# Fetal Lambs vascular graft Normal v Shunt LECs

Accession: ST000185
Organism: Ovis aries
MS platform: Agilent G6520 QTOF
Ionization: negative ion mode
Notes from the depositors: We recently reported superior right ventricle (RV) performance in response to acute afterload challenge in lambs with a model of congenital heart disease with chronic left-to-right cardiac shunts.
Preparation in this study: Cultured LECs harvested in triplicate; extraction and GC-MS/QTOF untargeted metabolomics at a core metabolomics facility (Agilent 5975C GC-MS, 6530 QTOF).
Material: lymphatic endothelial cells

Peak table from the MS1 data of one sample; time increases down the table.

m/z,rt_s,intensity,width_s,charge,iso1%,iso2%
593.703,613,2.3e3,5,-,-,-
496.732,613,2.1e3,5,-,-,-
438.772,613,1.9e3,5,-,-,-
254.079,613,1.9e3,5,-,-,-
334.021,613,1.8e3,6,-,-,-
533.743,613,1.8e3,4,-,-,-
436.863,613,1.6e3,5,-,-,-
146.082,614,5.1e3,8,-,-,-
394.977,614,4.8e3,6,-,-,-
243.954,614,4.4e3,8,-,-,-
258.996,614,4.3e3,7,-,-,-
374.914,614,4.2e3,5,-,-,-
376.910,614,3.9e3,6,-,-,-
413.925,614,3.6e3,4,-,-,-
415.922,614,3.4e3,4,-,-,-
363.865,614,3.4e3,5,-,-,-
316.955,614,3.3e3,8,-,-,-
204.942,614,3.1e3,8,-,-,-
301.911,614,3.0e3,5,-,-,-
371.009,614,2.9e3,6,-,-,-
245.950,614,2.8e3,6,-,-,-
318.953,614,2.7e3,7,-,-,-
473.883,614,2.6e3,4,-,-,-
510.895,614,2.6e3,4,-,-,-
512.889,614,2.5e3,5,-,-,-
168.963,614,2.2e3,10,-,-,-
628.809,614,2.2e3,4,-,-,-
711.619,614,2.2e3,6,-,-,-
570.850,614,2.1e3,4,-,-,-
355.966,615,4.9e3,5,-,-,-
357.964,615,3.7e3,6,-,-,-
452.934,615,3.3e3,4,-,-,-
454.931,615,3.2e3,6,-,-,-
396.971,615,2.9e3,5,-,-,-
265.933,615,2.8e3,6,-,-,-
467.979,615,2.4e3,5,-,-,-
326.983,615,2.1e3,4,-,-,-
287.141,615,2.0e3,6,-,-,-
144.968,615,1.9e3,6,-,-,-
267.932,615,1.8e3,5,-,-,-
378.904,615,1.7e3,6,-,-,-
207.976,616,5.4e3,10,-,-,-
313.051,616,4.1e3,5,-,-,-
410.021,616,2.8e3,4,-,-,-
260.995,616,2.2e3,9,-,-,-
910.030,616,2.2e3,7,-,-,-
319.991,616,2.2e3,5,-,-,-
412.017,616,1.7e3,5,-,-,-
339.013,616,1.5e3,6,-,-,-
337.017,617,5.6e3,8,-,-,-
127.870,617,5.0e3,48,-,-,-
866.007,617,4.7e3,14,-,-,-
262.031,617,2.9e3,7,-,-,-
193.007,617,2.8e3,9,-,-,-
213.889,617,2.7e3,45,-,-,-
434.061,617,2.2e3,5,-,-,-
376.026,617,2.1e3,4,-,-,-
380.006,617,2.0e3,5,-,-,-
275.962,617,2.0e3,5,-,-,-
403.973,617,1.8e3,7,-,-,-
87.009,617,1.5e3,11,-,-,-
391.072,618,4.4e3,7,-,-,-
390.041,618,4.1e3,7,-,-,-
419.016,618,3.3e3,6,-,-,-
286.089,618,3.2e3,5,-,-,-
102.957,618,3.1e3,10,-,-,-
389.003,618,2.5e3,5,-,-,-
415.032,618,2.3e3,5,-,-,-
471.007,618,2.1e3,6,-,-,-
307.002,618,1.9e3,4,-,-,-
367.994,618,1.8e3,5,-,-,-
433.994,618,1.7e3,5,-,-,-
451.022,618,1.7e3,7,-,-,-
285.992,618,1.7e3,4,-,-,-
365.045,618,1.5e3,4,-,-,-
978.964,618,1.5e3,6,-,-,-
218.004,619,5.9e3,9,-,-,-
300.007,619,5.5e3,14,-,-,-
347.046,619,4.5e3,9,-,-,-
404.053,619,4.1e3,9,-,-,-
486.054,619,3.7e3,10,-,-,-
346.014,619,3.6e3,13,-,-,-
369.126,619,3.5e3,9,-,-,-
472.040,619,3.4e3,9,-,-,-
403.016,619,3.3e3,24,-,-,-
301.039,619,3.3e3,7,-,-,-
485.017,619,3.0e3,29,-,-,-
348.965,619,2.9e3,25,-,-,-
335.986,619,2.8e3,6,-,-,-
417.989,619,2.7e3,5,-,-,-
274.127,619,2.4e3,17,-,-,-
499.994,619,2.4e3,12,-,-,-
275.011,619,2.3e3,26,-,-,-
449.999,619,1.9e3,5,-,-,-
567.020,619,1.9e3,24,-,-,-
369.024,619,1.8e3,6,-,-,-
428.016,620,5.8e3,11,-,-,-
300.105,620,4.8e3,8,-,-,-
511.050,620,4.6e3,8,-,-,-
510.019,620,4.1e3,15,-,-,-
382.010,620,3.6e3,13,-,-,-
592.018,620,3.5e3,13,-,-,-
430.079,620,3.1e3,9,-,-,-
674.018,620,2.8e3,13,-,-,-
512.075,620,2.2e3,6,-,-,-
323.026,620,2.2e3,9,-,-,-
581.995,620,1.9e3,14,-,-,-
583.017,620,1.5e3,8,-,-,-
857.972,620,1.5e3,21,-,-,-
651.014,620,1.5e3,4,-,-,-
593.052,621,3.6e3,7,-,-,-
383.041,621,3.1e3,6,-,-,-
350.000,621,2.9e3,12,-,-,-
465.043,621,2.6e3,6,-,-,-
382.105,621,2.0e3,8,-,-,-
215.887,621,1.7e3,12,-,-,-
248.989,621,1.6e3,4,-,-,-
583.996,621,1.6e3,13,-,-,-
1031.978,621,1.5e3,6,-,-,-
478.029,622,5.3e3,13,-,-,-
417.036,622,4.3e3,25,-,-,-
432.001,622,4.3e3,12,-,-,-
514.003,622,2.9e3,12,-,-,-
675.048,622,2.8e3,10,-,-,-
596.006,622,2.3e3,12,-,-,-
756.011,622,2.3e3,6,-,-,-
568.054,622,2.0e3,11,-,-,-
289.978,622,1.8e3,13,-,-,-
839.026,622,1.5e3,7,-,-,-
689.063,623,4.5e3,8,-,-,-
335.033,623,3.6e3,24,-,-,-
711.996,623,3.0e3,12,-,-,-
499.038,623,2.9e3,27,-,-,-
629.997,623,2.6e3,13,-,-,-
465.037,623,2.5e3,9,-,-,-
793.996,623,2.5e3,16,-,-,-
512.972,623,2.4e3,34,-,-,-
875.989,623,2.1e3,15,-,-,-
757.041,623,2.1e3,6,-,-,-
621.042,623,2.0e3,9,-,-,-
706.987,623,1.9e3,12,-,-,-
665.997,623,1.8e3,16,-,-,-
581.051,623,1.7e3,6,-,-,-
861.985,623,1.7e3,16,-,-,-
745.990,623,1.6e3,9,-,-,-
548.000,623,1.5e3,14,-,-,-
686.999,624,2.8e3,8,-,-,-
546.015,624,2.1e3,12,-,-,-
678.006,624,2.0e3,9,-,-,-
781.013,624,1.8e3,5,-,-,-
733.986,624,1.7e3,12,-,-,-
242.967,624,1.6e3,6,-,-,-
759.999,624,1.6e3,13,-,-,-
691.978,624,1.5e3,9,-,-,-
978.977,624,1.5e3,14,-,-,-
911.994,624,1.5e3,9,-,-,-
946.967,624,1.5e3,4,-,-,-
283.264,625,3.6e3,463,-,-,-
560.031,625,3.1e3,13,-,-,-
726.004,625,3.0e3,17,-,-,-
771.058,625,2.8e3,7,-,-,-
1030.010,625,2.7e3,126,-,-,-
830.966,625,1.8e3,8,-,-,-
193.014,625,1.6e3,7,-,-,-
629.046,625,1.6e3,4,-,-,-
642.028,625,1.5e3,12,-,-,-
688.035,626,5.0e3,15,-,-,-
644.008,626,3.4e3,12,-,-,-
995.998,626,3.0e3,55,-,-,-
1040.016,626,2.1e3,23,-,-,-
747.994,626,2.1e3,15,-,-,-
212.044,626,1.8e3,13,-,-,-
703.042,626,1.8e3,7,-,-,-
480.006,626,1.8e3,15,-,-,-
713.018,626,1.6e3,6,-,-,-
968.985,626,1.5e3,20,-,-,-
362.981,627,4.6e3,32,-,-,-
784.047,627,3.9e3,13,-,-,-
808.001,627,3.4e3,15,-,-,-
829.989,627,1.8e3,13,-,-,-
171.138,627,1.7e3,30,-,-,-
1066.990,627,1.6e3,6,-,-,-
430.968,628,2.4e3,39,-,-,-
562.005,628,2.4e3,14,-,-,-
852.027,628,1.9e3,8,-,-,-
280.979,629,2.7e3,38,-,-,-
690.985,629,2.6e3,27,-,-,-
581.040,629,2.0e3,9,-,-,-
756.000,629,2.0e3,5,-,-,-
594.976,629,1.9e3,13,-,-,-
971.994,629,1.7e3,7,-,-,-
779.999,629,1.6e3,9,-,-,-
446.983,629,1.5e3,28,-,-,-
118.970,630,3.7e3,33,-,-,-
840.965,630,1.5e3,18,-,-,-
444.985,631,3.9e3,26,-,-,-
526.989,631,3.2e3,28,-,-,-
279.233,631,3.0e3,358,-,-,-
389.022,631,2.4e3,10,-,-,-
890.001,632,2.0e3,12,-,-,-
